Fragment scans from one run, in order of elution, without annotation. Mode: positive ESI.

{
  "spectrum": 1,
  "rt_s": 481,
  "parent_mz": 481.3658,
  "x": [481.366, 479.365, 223.130, 227.130, 224.131, 478.373, 449.334, 465.351, 283.166, 213.160, 183.111, 205.117, 209.116, 403.366, 111.047, 129.090, 165.168, 271.190, 207.109, 292.297, 223.093, 208.107, 95.049, 123.079, 466.382, 154.168, 167.110, 175.130, 288.193, 213.113, 225.109, 441.343, 189.092, 251.130, 436.377, 266.120],
  "intensity": [100, 54, 48, 20, 19, 15, 14, 11, 10, 10, 10, 9, 9, 9, 8, 8, 8, 8, 8, 8, 7, 7, 7, 7, 7, 7, 7, 7, 7, 7, 7, 6, 6, 6, 6, 6]
}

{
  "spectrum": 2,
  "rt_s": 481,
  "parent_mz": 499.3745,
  "x": [499.378, 497.356, 151.114, 161.095, 321.324, 383.296, 293.180, 365.322, 137.100, 127.115, 211.204, 414.314, 214.114, 195.206, 261.138, 361.285, 291.125, 93.067, 197.125, 221.119, 411.280, 101.095, 392.328, 481.340, 483.367, 147.081, 245.151, 447.385, 456.333, 480.385, 497.436, 139.073, 480.353, 173.116, 191.101, 379.285],
  "intensity": [100, 85, 22, 18, 17, 16, 15, 15, 15, 15, 15, 14, 14, 13, 13, 13, 13, 12, 12, 12, 12, 11, 11, 11, 11, 11, 11, 11, 11, 10, 10, 10, 10, 10, 10, 9]
}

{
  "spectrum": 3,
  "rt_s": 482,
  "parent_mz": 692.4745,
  "x": [692.467, 690.459, 689.466, 689.502, 153.092, 677.489, 313.178, 675.427, 689.426, 176.149, 125.058, 262.163, 331.185, 306.147, 93.071, 373.232, 232.125, 211.132, 533.366, 411.254, 169.092, 252.092, 446.348, 127.075, 100.077, 349.272, 365.207, 483.393, 465.364, 109.102, 605.402, 121.100, 197.070, 390.185, 650.455, 277.176],
  "intensity": [100, 37, 36, 34, 27, 27, 22, 21, 19, 18, 17, 16, 16, 16, 15, 15, 15, 14, 14, 13, 13, 13, 13, 13, 13, 13, 13, 13, 13, 12, 12, 12, 12, 12, 12, 12]
}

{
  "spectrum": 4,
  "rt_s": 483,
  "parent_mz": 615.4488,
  "x": [317.175, 341.195, 425.336, 597.434, 359.208, 613.489, 95.085, 313.270, 426.336, 483.372, 227.131, 455.368, 217.108, 314.284, 427.354, 189.129, 402.280, 295.186, 291.154, 213.118, 613.413, 360.202, 197.080, 259.203, 286.193, 175.091, 231.122, 487.336, 239.242, 342.202, 453.343, 484.373, 163.118, 441.360, 221.156, 319.198],
  "intensity": [100, 47, 47, 47, 47, 36, 27, 26, 25, 21, 20, 18, 17, 17, 15, 14, 14, 14, 13, 13, 13, 12, 12, 12, 12, 12, 12, 12, 12, 12, 12, 12, 11, 11, 11, 11]
}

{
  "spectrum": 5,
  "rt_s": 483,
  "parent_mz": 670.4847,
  "x": [670.479, 227.123, 383.208, 483.389, 652.486, 251.172, 199.099, 151.110, 668.491, 107.085, 325.273, 495.359, 245.189, 668.429, 279.198, 149.142, 163.072, 197.124, 667.448, 169.105, 433.360, 482.388, 651.449, 177.110, 249.152, 189.126, 213.113, 507.404, 319.184, 294.211, 337.192, 447.292, 179.106, 171.127, 227.152, 359.248],
  "intensity": [100, 62, 58, 54, 49, 45, 43, 42, 41, 38, 38, 37, 37, 35, 34, 33, 32, 32, 32, 31, 31, 31, 31, 31, 31, 30, 29, 29, 28, 27, 26, 26, 25, 25, 25, 25]
}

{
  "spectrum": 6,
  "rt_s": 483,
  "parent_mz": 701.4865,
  "x": [701.476, 403.246, 401.226, 699.483, 265.143, 408.245, 233.110, 427.225, 109.098, 179.105, 227.126, 410.233, 429.250, 447.265, 683.447, 699.412, 202.109, 433.265, 381.334, 664.513, 164.112, 173.125, 317.217, 99.038, 272.256, 172.108, 209.113, 445.273, 273.133, 313.278, 445.238, 487.338, 97.062, 107.087, 402.231, 437.374],
  "intensity": [100, 89, 68, 66, 51, 46, 43, 42, 42, 38, 36, 36, 36, 35, 34, 29, 28, 27, 26, 25, 25, 24, 24, 24, 24, 23, 23, 23, 23, 23, 23, 23, 22, 22, 22, 22]
}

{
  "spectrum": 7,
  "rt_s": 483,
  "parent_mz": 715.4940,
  "x": [441.249, 227.126, 245.137, 439.231, 253.148, 527.390, 713.468, 483.364, 216.145, 423.230, 459.260, 176.080, 181.119, 469.347, 383.239, 373.238, 269.127, 313.272, 695.463, 143.075, 238.098, 220.168, 505.371, 217.152, 465.393, 446.268, 698.497, 439.340, 441.198, 454.352, 463.262, 713.559, 252.997, 271.153, 442.249, 95.068],
  "intensity": [100, 76, 73, 72, 59, 51, 51, 49, 44, 38, 36, 33, 32, 31, 29, 28, 28, 27, 27, 26, 26, 26, 26, 25, 25, 25, 25, 24, 24, 24, 24, 24, 24, 24, 24, 23]
}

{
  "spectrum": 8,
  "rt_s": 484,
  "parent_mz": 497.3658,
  "x": [381.273, 207.103, 181.125, 195.138, 165.093, 259.245, 213.113, 157.111, 479.397, 239.240, 151.108, 192.107, 183.107, 465.364, 163.119, 201.146, 210.122, 177.163, 294.212, 147.116, 160.088, 264.165, 477.394, 166.095, 209.074, 143.066, 92.054, 191.179, 193.053, 359.199, 380.327, 214.112, 249.259, 281.237, 371.297, 138.140],
  "intensity": [100, 72, 60, 40, 38, 32, 31, 30, 30, 29, 28, 28, 28, 27, 27, 27, 26, 25, 24, 23, 23, 23, 23, 22, 22, 22, 21, 21, 21, 20, 20, 20, 20, 20, 19, 19]
}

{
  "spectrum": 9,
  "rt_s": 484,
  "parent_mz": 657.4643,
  "x": [401.216, 383.204, 227.127, 639.448, 213.112, 469.356, 483.371, 384.211, 402.222, 640.452, 399.196, 657.459, 228.129, 484.370, 175.097, 171.101, 470.358, 655.433, 313.282, 117.089, 109.064, 245.139, 214.110, 189.113, 100.038, 397.363, 400.206, 637.426, 425.353, 125.090, 327.239, 99.084, 157.088, 403.225, 110.107, 232.132],
  "intensity": [100, 84, 64, 55, 48, 36, 36, 32, 27, 19, 14, 13, 12, 11, 10, 9, 8, 8, 8, 6, 6, 6, 5, 5, 4, 4, 4, 4, 4, 4, 4, 4, 4, 4, 3, 3]
}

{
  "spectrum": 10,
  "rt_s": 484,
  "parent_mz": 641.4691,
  "x": [639.467, 437.378, 386.250, 483.377, 638.433, 639.414, 639.533, 98.106, 623.476, 453.372, 482.385, 231.118, 232.181, 291.188, 384.219, 495.375, 177.142, 292.158, 343.194, 135.127, 623.431, 228.135, 463.212, 625.500, 159.117, 393.324, 207.141, 253.104, 277.181, 177.091, 211.134, 171.104, 297.266, 604.459, 455.391, 620.462],
  "intensity": [100, 64, 61, 54, 50, 49, 49, 43, 43, 42, 42, 41, 41, 41, 40, 40, 39, 39, 39, 38, 38, 38, 37, 37, 35, 35, 34, 34, 34, 33, 33, 33, 33, 33, 32, 32]
}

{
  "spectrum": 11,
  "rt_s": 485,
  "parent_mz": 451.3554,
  "x": [449.333, 177.164, 203.182, 187.145, 201.159, 247.173, 189.162, 215.178, 349.282, 123.116, 261.181, 191.183, 197.117, 217.202, 128.079, 417.098, 269.191, 192.149, 239.176, 391.333, 340.293, 360.279, 216.182, 243.206, 262.182, 97.061, 392.329, 132.097, 275.208, 137.054, 171.116, 190.168, 241.102, 252.159, 120.086, 227.179],
  "intensity": [100, 91, 80, 59, 58, 56, 56, 52, 48, 46, 44, 38, 38, 38, 37, 37, 35, 31, 31, 31, 29, 29, 28, 28, 28, 27, 27, 27, 26, 25, 25, 24, 24, 24, 24, 24]
}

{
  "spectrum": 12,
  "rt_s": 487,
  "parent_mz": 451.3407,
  "x": [449.325, 451.337, 177.137, 157.101, 165.082, 231.213, 432.210, 203.177, 290.147, 143.088, 171.116, 255.176, 275.190, 151.101, 449.272, 125.061, 261.170, 141.085, 277.244, 95.087, 297.107, 137.092, 137.133, 449.414, 423.330, 133.069, 375.198, 431.312, 349.255],
  "intensity": [100, 54, 9, 7, 7, 7, 7, 7, 7, 7, 6, 6, 6, 6, 6, 6, 5, 5, 5, 5, 5, 5, 5, 5, 5, 4, 4, 4, 4]
}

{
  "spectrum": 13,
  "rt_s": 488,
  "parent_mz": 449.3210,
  "x": [449.322, 193.120, 203.183, 177.096, 411.338, 235.164, 389.337, 181.159, 150.132, 213.144, 231.178, 175.110, 292.274, 201.174, 199.141, 313.239, 281.225, 221.150, 367.347, 447.316, 191.105, 253.221, 167.147, 195.100, 433.317, 446.370, 255.206, 331.052, 337.266, 165.050, 249.182, 429.362, 342.314],
  "intensity": [100, 14, 12, 11, 11, 10, 9, 8, 8, 7, 7, 7, 7, 6, 6, 6, 5, 5, 5, 5, 5, 5, 4, 4, 4, 3, 3, 3, 3, 3, 3, 2, 2]
}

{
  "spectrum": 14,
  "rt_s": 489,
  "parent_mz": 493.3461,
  "x": [493.345, 491.368, 491.326, 209.115, 177.165, 475.388, 113.095, 477.354, 214.167, 235.135, 114.098, 207.108, 143.092, 177.122, 161.130, 171.098, 272.240, 212.141, 163.112, 81.071, 91.055, 145.098, 195.099, 191.108, 193.087, 123.038, 253.252, 441.370, 199.141, 342.309, 111.081, 195.133, 211.096, 249.150, 457.364, 238.163],
  "intensity": [100, 32, 25, 21, 16, 14, 12, 12, 11, 11, 11, 11, 10, 10, 10, 10, 10, 9, 9, 9, 9, 9, 9, 9, 9, 9, 9, 9, 8, 8, 8, 8, 8, 8, 8, 8]
}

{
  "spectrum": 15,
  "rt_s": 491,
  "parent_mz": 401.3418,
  "x": [401.345, 291.266, 109.062, 399.350, 171.111, 246.151, 229.158, 384.330, 163.077, 178.148, 273.217, 383.364, 289.213, 201.128, 381.335, 233.232, 399.159, 151.111, 161.128, 299.161, 185.128, 383.323, 337.356, 249.162, 319.221, 245.148, 292.261, 177.165, 382.350],
  "intensity": [100, 58, 43, 34, 22, 20, 18, 17, 17, 17, 17, 16, 16, 15, 15, 14, 14, 13, 12, 12, 11, 10, 10, 9, 9, 8, 6, 5, 5]
}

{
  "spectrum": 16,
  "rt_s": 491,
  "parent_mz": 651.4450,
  "x": [651.445, 649.423, 267.159, 648.456, 143.071, 233.171, 293.213, 227.132, 505.345, 211.167, 409.346, 481.363, 301.207, 634.475, 165.088, 352.258, 152.076, 215.172, 173.120, 491.333, 295.154, 465.380, 357.325, 361.211, 423.334, 150.998, 609.442, 111.117, 197.075, 215.139, 303.262, 463.385, 648.411, 649.639, 267.118, 121.100],
  "intensity": [100, 29, 9, 9, 8, 7, 7, 6, 6, 6, 6, 6, 5, 5, 5, 5, 5, 5, 4, 4, 4, 4, 4, 4, 4, 4, 4, 4, 4, 4, 4, 4, 4, 4, 4, 4]
}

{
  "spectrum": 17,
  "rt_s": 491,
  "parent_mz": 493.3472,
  "x": [493.351, 491.376, 209.119, 405.289, 191.104, 431.351, 183.106, 181.090, 149.098, 219.140, 491.279, 163.108, 175.076, 210.116, 327.302, 474.421, 239.144, 109.099, 393.257, 173.095, 348.325, 157.078, 195.138, 475.343, 211.134, 261.223, 163.149, 387.231, 453.352, 465.374, 335.293, 247.181, 269.222, 283.169, 411.242, 177.090],
  "intensity": [100, 46, 40, 24, 22, 20, 14, 13, 13, 13, 13, 12, 12, 12, 11, 11, 11, 10, 10, 10, 10, 10, 10, 10, 9, 9, 9, 9, 9, 9, 9, 8, 8, 8, 8, 8]
}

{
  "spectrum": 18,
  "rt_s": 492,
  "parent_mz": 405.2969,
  "x": [405.296, 149.052, 279.233, 135.116, 196.138, 403.277, 97.103, 193.079, 216.191, 285.259, 269.225, 267.169, 294.235, 379.313, 367.219],
  "intensity": [100, 6, 6, 6, 5, 4, 4, 4, 4, 4, 3, 3, 3, 2, 2]
}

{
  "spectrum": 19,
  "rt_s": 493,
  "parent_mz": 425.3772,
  "x": [425.372, 109.100, 407.373, 409.350, 189.162, 203.181, 151.071, 205.195, 198.103, 105.071, 193.199, 245.223, 347.320, 123.115, 139.068, 175.110, 231.201, 205.160, 307.211, 161.130, 233.191, 293.128, 297.252, 173.092, 179.111, 351.278, 141.059, 235.204, 321.311, 123.075, 126.063, 387.052, 355.266, 273.145, 351.313, 177.163],
  "intensity": [100, 41, 34, 33, 30, 20, 18, 18, 18, 17, 17, 17, 16, 16, 16, 16, 16, 16, 16, 15, 15, 15, 15, 15, 15, 14, 14, 13, 13, 13, 13, 13, 13, 12, 12, 12]
}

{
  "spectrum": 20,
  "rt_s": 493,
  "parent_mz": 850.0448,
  "x": [808.002, 850.048, 847.547, 809.010, 675.980, 676.978, 563.971, 320.911, 299.926, 93.068, 543.965, 297.246, 810.023, 663.459, 585.424, 848.501, 247.936, 655.967, 346.973, 246.927, 144.109, 181.084, 276.196, 279.193, 607.357, 95.045, 355.177, 465.336, 599.442, 604.373, 615.377, 483.978, 633.544, 99.043, 219.180, 225.107],
  "intensity": [100, 34, 24, 17, 10, 6, 6, 5, 5, 5, 4, 4, 4, 4, 4, 4, 4, 4, 4, 4, 4, 4, 4, 4, 4, 4, 4, 4, 4, 4, 4, 4, 3, 3, 3, 3]
}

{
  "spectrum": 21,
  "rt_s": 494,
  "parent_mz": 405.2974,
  "x": [405.297, 149.056, 205.119, 283.246, 225.185, 167.069, 235.085, 95.081, 403.295, 245.228, 241.153, 191.180, 353.322, 203.175, 319.191, 189.163],
  "intensity": [100, 10, 4, 4, 4, 3, 3, 3, 3, 3, 3, 2, 2, 2, 2, 2]
}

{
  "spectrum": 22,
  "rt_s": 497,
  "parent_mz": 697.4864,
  "x": [415.232, 227.128, 509.384, 311.292, 401.233, 189.114, 679.472, 171.101, 153.092, 299.154, 455.364, 510.380, 397.226, 695.490, 237.084, 417.239, 193.159, 661.505, 193.086, 311.189, 283.149, 677.491, 209.125, 419.182, 239.163, 125.096, 694.478, 141.094, 106.078, 369.198, 345.219, 442.246, 118.088, 680.493, 267.159, 175.154],
  "intensity": [100, 85, 60, 60, 39, 34, 31, 31, 29, 28, 28, 28, 26, 25, 22, 22, 21, 21, 21, 20, 20, 20, 20, 19, 19, 18, 18, 18, 17, 17, 17, 17, 17, 17, 17, 16]
}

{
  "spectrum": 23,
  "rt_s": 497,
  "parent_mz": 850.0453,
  "x": [808.004, 850.039, 809.002, 847.556, 846.569, 299.929, 675.999, 139.111, 427.336, 228.916, 505.336, 848.502, 164.120, 246.918, 437.327, 847.604, 529.359, 563.971, 196.097, 437.209, 657.976, 131.034, 301.169, 277.205, 339.940, 155.001, 249.183, 523.372, 261.151, 593.321, 715.490, 462.417, 359.171, 363.227, 412.206, 834.617],
  "intensity": [100, 27, 18, 14, 12, 10, 9, 9, 9, 8, 7, 7, 6, 6, 6, 6, 6, 6, 6, 5, 5, 5, 5, 5, 5, 5, 5, 5, 5, 4, 4, 4, 4, 4, 4, 4]
}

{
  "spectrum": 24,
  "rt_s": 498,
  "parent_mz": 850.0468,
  "x": [807.999, 850.049, 809.021, 847.561, 519.379, 320.927, 431.950, 337.107, 846.590, 227.929, 563.961, 439.356, 833.609, 365.187, 201.162, 205.199, 675.985, 182.121, 317.934, 320.952, 549.414, 440.386, 242.189, 247.924, 302.150, 152.114, 205.120, 471.963, 439.509, 164.957, 277.214, 234.171, 406.215, 807.541, 179.101, 123.079],
  "intensity": [100, 35, 24, 18, 9, 8, 8, 8, 8, 8, 8, 7, 7, 7, 7, 7, 7, 6, 6, 6, 6, 6, 6, 6, 6, 6, 6, 6, 6, 5, 5, 5, 5, 5, 5, 5]
}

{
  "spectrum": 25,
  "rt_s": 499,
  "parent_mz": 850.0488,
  "x": [808.002, 850.051, 675.983, 809.003, 563.975, 847.587, 847.568, 848.535, 655.998, 283.253, 143.105, 232.921, 207.142, 254.973, 498.382, 275.165, 297.927, 355.206, 262.149, 369.226, 535.350, 659.428, 359.945, 155.108, 227.932, 179.149, 351.215, 119.081, 543.970, 93.072, 207.102, 202.140, 595.463, 719.468, 246.152, 360.929],
  "intensity": [100, 33, 16, 16, 13, 9, 9, 7, 6, 5, 5, 5, 5, 4, 4, 4, 4, 4, 4, 4, 4, 4, 4, 4, 4, 4, 4, 4, 4, 4, 4, 4, 4, 4, 4, 4]
}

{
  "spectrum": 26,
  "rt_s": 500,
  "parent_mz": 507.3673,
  "x": [507.365, 225.113, 467.349, 107.088, 505.348, 505.397, 95.082, 113.132, 207.098, 427.370, 167.108, 223.090, 203.179, 227.133, 384.261, 213.161, 161.100, 249.138, 202.170, 267.158, 189.132, 109.069, 159.084, 253.146, 491.376, 137.131, 471.379, 155.099, 277.184, 488.335, 489.296, 96.052, 163.108, 179.064, 111.078, 135.115],
  "intensity": [100, 51, 49, 43, 43, 33, 30, 27, 27, 27, 25, 25, 24, 24, 24, 23, 23, 23, 22, 22, 21, 20, 20, 20, 20, 19, 19, 18, 18, 18, 18, 18, 18, 18, 18, 18]
}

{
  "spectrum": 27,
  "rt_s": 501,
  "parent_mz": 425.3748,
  "x": [425.371, 423.356, 409.345, 147.119, 191.172, 115.076, 203.178, 159.111, 301.215, 377.235, 206.198, 277.210, 283.197, 363.300, 141.099, 109.065, 191.110, 225.166, 241.129, 111.040, 175.153, 407.291, 189.165, 245.228, 303.294, 410.224, 271.239, 151.111, 205.196, 219.178, 245.187, 123.059, 172.120, 259.206, 261.249, 351.292],
  "intensity": [100, 57, 47, 45, 29, 29, 29, 28, 27, 27, 24, 24, 24, 24, 22, 22, 22, 22, 22, 22, 22, 22, 21, 21, 21, 21, 20, 20, 19, 19, 19, 19, 19, 19, 19, 19]
}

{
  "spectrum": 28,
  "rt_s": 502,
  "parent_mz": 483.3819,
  "x": [483.382, 211.131, 481.363, 191.104, 481.416, 181.086, 181.124, 463.399, 177.124, 209.114, 165.125, 195.129, 123.084, 185.166, 183.149, 173.136, 199.131, 129.056, 99.046, 349.224, 223.134, 233.165, 179.072, 208.138, 133.098, 111.041, 465.349, 179.110, 193.136, 463.357, 481.242, 227.206, 359.204, 147.077, 481.268, 203.130],
  "intensity": [100, 32, 20, 11, 11, 10, 9, 9, 9, 8, 7, 7, 7, 7, 6, 6, 6, 6, 5, 5, 5, 5, 5, 5, 4, 4, 4, 4, 4, 4, 4, 4, 4, 4, 4, 3]
}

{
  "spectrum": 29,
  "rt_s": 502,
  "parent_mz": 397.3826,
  "x": [397.378, 243.208, 83.082, 287.273, 147.121, 177.167, 395.360, 139.151, 189.163, 227.187, 261.260, 113.128, 109.103, 159.106, 216.195, 119.084, 257.231, 229.190, 81.067, 165.167, 351.177, 191.140, 209.139, 175.146, 369.189, 171.100, 145.106, 381.315, 205.159, 296.294, 99.079, 360.240, 203.177, 321.321, 339.338, 85.062],
  "intensity": [100, 39, 27, 27, 27, 26, 26, 22, 22, 22, 21, 20, 20, 20, 20, 18, 18, 17, 16, 16, 16, 15, 15, 15, 14, 14, 13, 13, 12, 12, 11, 11, 9, 7, 6, 4]
}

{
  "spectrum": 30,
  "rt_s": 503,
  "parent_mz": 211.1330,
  "x": [211.135, 193.120, 175.111, 101.058, 99.041, 85.063, 137.062, 169.114, 113.058, 105.073, 165.089, 194.134, 192.148, 176.110],
  "intensity": [100, 62, 56, 28, 24, 15, 15, 12, 11, 10, 10, 9, 9, 6]
}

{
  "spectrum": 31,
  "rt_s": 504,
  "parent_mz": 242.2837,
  "x": [242.287, 99.043, 183.101, 185.081, 225.149],
  "intensity": [100, 13, 11, 8, 7]
}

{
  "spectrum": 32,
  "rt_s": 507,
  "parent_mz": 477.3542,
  "x": [477.354, 475.337, 90.044, 137.105, 221.116, 337.308, 97.027, 123.006, 233.119, 181.102, 193.115, 200.155, 125.098, 289.229, 185.134, 219.134, 233.140, 475.300, 419.265, 182.163, 413.332, 418.248, 363.189, 439.250, 432.321, 361.190, 417.327, 191.180, 172.100, 201.122, 441.290, 474.347, 442.387],
  "intensity": [100, 10, 8, 7, 7, 7, 6, 6, 6, 5, 5, 5, 5, 5, 5, 5, 5, 5, 5, 4, 4, 4, 4, 4, 4, 4, 4, 4, 3, 3, 3, 3, 1]
}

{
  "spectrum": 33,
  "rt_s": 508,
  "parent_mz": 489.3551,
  "x": [489.350, 235.129, 233.117, 487.349, 213.151, 99.043, 191.109, 473.320, 244.222, 487.384, 403.281, 219.168, 171.134, 273.154, 263.167, 190.146, 217.115, 233.148, 236.137, 487.271, 205.161, 355.198, 207.108, 427.274, 161.097, 303.188, 447.027, 256.208, 406.167, 189.087, 249.067, 215.123, 369.198, 221.150, 305.133, 163.072],
  "intensity": [100, 95, 56, 32, 22, 21, 19, 18, 18, 18, 15, 14, 14, 14, 14, 13, 13, 13, 13, 13, 12, 12, 11, 11, 11, 11, 10, 10, 10, 10, 10, 9, 8, 8, 7, 7]
}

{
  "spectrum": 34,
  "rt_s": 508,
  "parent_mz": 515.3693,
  "x": [515.366, 233.114, 261.150, 235.124, 513.364, 179.139, 231.105, 149.132, 138.068, 193.127, 258.175, 197.069, 411.273, 479.300, 497.392, 287.170, 333.279, 234.119, 174.146, 262.131, 283.261, 439.372, 455.379, 481.395, 512.382, 219.187, 482.380, 233.075, 321.233, 257.173, 263.151, 361.194, 313.274, 513.504, 226.926, 171.099],
  "intensity": [100, 68, 26, 18, 10, 10, 10, 9, 9, 9, 9, 8, 8, 8, 8, 8, 7, 7, 7, 7, 6, 6, 6, 6, 6, 6, 6, 5, 5, 5, 5, 5, 5, 4, 4, 4]
}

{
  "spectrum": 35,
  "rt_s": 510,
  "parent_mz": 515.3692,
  "x": [515.365, 261.146, 513.383, 233.111, 235.133, 229.143, 195.137, 258.179, 121.065, 337.301, 240.162, 327.284, 257.179, 193.127, 184.145, 133.101, 167.109, 243.130, 95.084, 512.517, 214.113, 159.061, 213.094, 227.170, 271.267, 236.135, 259.170, 411.357, 211.131, 283.146, 513.455, 314.268, 437.352, 495.332, 441.221, 513.346],
  "intensity": [100, 75, 36, 31, 23, 20, 16, 15, 14, 14, 13, 13, 12, 12, 12, 11, 11, 11, 10, 10, 10, 10, 10, 10, 9, 8, 8, 8, 8, 8, 8, 8, 8, 8, 8, 8]
}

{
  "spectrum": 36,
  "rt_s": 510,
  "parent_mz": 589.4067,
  "x": [589.408, 333.173, 587.435, 183.117, 335.178, 334.174, 587.382, 307.184, 227.163, 153.056, 269.190, 216.149, 473.308, 297.245, 173.096, 379.290, 429.365, 259.205, 107.090, 209.152, 411.357, 373.330, 410.345, 428.374, 295.226, 309.207, 315.234, 308.762, 175.154, 507.272, 233.176, 163.147, 175.091, 255.236, 137.095, 241.182],
  "intensity": [100, 12, 10, 6, 5, 5, 4, 3, 3, 3, 3, 3, 3, 2, 2, 2, 2, 2, 2, 2, 2, 2, 2, 2, 2, 2, 2, 2, 2, 2, 2, 2, 2, 2, 2, 2]
}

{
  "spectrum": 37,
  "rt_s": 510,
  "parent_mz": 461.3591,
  "x": [461.358, 205.116, 443.389, 459.345, 177.166, 289.252, 137.131, 133.097, 273.257, 153.095, 444.392, 155.106, 335.266, 211.166, 178.160, 221.115, 298.245, 445.303, 257.192, 181.085, 109.097, 339.306, 415.288, 237.165, 279.230, 427.242, 357.310, 358.314, 442.395, 329.237, 299.061, 446.356, 301.250, 95.087, 206.120, 299.201],
  "intensity": [100, 28, 23, 15, 11, 11, 11, 10, 10, 10, 10, 10, 10, 9, 9, 9, 8, 7, 7, 7, 6, 6, 6, 6, 5, 5, 5, 5, 5, 4, 4, 4, 4, 3, 3, 3]
}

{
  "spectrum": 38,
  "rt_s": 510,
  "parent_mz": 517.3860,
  "x": [517.386, 261.147, 515.374, 233.114, 153.091, 235.123, 262.151, 207.106, 309.289, 497.408, 234.121, 153.005, 231.109, 251.133, 216.149, 243.167, 215.143, 379.349, 341.179, 181.121, 419.352, 91.054, 223.133, 403.244, 265.248, 228.070, 149.090, 163.144, 261.108, 200.154, 291.232, 243.138, 499.342, 457.277, 482.363, 290.182],
  "intensity": [100, 36, 34, 20, 16, 12, 10, 9, 8, 7, 7, 7, 7, 7, 6, 6, 6, 6, 6, 6, 6, 6, 5, 5, 5, 5, 5, 5, 5, 5, 5, 4, 4, 4, 4, 4]
}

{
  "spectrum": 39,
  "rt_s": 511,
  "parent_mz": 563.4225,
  "x": [307.188, 563.423, 561.410, 308.186, 282.286, 235.136, 183.101, 117.095, 151.118, 145.096, 194.121, 135.080, 94.068, 277.147, 221.157, 164.090, 290.150, 283.158, 161.136, 549.406, 159.116, 545.295, 305.217, 222.082, 227.114, 359.228, 299.305, 309.196, 301.182, 175.130, 193.126, 249.188, 379.219, 423.288, 306.165, 449.354],
  "intensity": [100, 83, 62, 20, 17, 17, 17, 12, 12, 11, 11, 11, 11, 9, 9, 9, 9, 9, 9, 9, 8, 8, 8, 8, 8, 8, 8, 8, 8, 7, 7, 7, 7, 7, 7, 7]
}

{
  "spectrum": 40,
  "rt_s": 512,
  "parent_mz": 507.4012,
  "x": [507.402, 223.134, 505.384, 505.342, 224.136, 491.367, 151.111, 489.335, 267.265, 93.073, 195.068, 252.170, 195.143, 207.173, 174.089, 224.166, 225.115, 209.118, 165.098, 167.094, 87.045, 430.376, 268.270, 490.393, 125.058, 505.516, 111.079, 220.100, 189.091, 143.114, 161.138, 505.276, 193.130, 335.241, 183.139, 191.167],
  "intensity": [100, 58, 18, 15, 10, 9, 7, 7, 6, 6, 6, 6, 6, 6, 5, 5, 5, 5, 5, 5, 5, 5, 5, 5, 5, 5, 5, 5, 4, 4, 4, 4, 4, 4, 4, 4]
}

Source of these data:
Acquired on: maXis
Sample: run type: blank
Data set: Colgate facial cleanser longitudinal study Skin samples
